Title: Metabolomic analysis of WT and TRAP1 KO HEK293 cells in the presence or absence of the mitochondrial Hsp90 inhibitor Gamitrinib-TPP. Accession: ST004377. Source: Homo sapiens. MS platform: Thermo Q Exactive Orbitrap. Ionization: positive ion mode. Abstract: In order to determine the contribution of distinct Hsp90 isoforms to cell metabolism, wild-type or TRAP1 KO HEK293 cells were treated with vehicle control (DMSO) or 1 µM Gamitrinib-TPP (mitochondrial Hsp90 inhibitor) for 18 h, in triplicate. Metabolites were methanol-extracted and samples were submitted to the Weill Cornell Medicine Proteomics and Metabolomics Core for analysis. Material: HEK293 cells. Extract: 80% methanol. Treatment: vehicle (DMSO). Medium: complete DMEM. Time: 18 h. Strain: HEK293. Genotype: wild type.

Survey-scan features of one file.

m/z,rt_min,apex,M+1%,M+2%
161.082,24.06,2.9e4,-,-
71.086,24.06,2.8e4,-,-
98.096,24.06,2.6e4,-,-
73.065,24.06,2.5e4,-,-
299.062,24.06,1.9e4,-,-
114.073,24.09,5.9e4,-,-
84.081,24.36,2.6e5,6,-
87.080,24.36,1.5e5,-,-
101.096,24.36,1.4e5,6,-
98.096,24.36,4.0e4,-,-
73.065,24.36,3.2e4,-,-
71.086,24.36,3.2e4,-,-
85.040,24.36,2.4e4,-,-
83.060,24.36,2.1e4,-,-
124.087,24.38,2.0e5,9,-
114.073,24.38,1.3e5,-,-
149.082,24.38,8.8e4,-,-
297.082,24.38,5.7e4,-,-
223.064,24.38,5.4e4,-,-
161.082,24.38,4.8e4,-,-
129.127,24.38,3.8e4,-,-
115.112,24.38,2.2e4,-,-
82.053,24.38,2.1e4,-,-
123.079,24.41,4.7e4,-,-
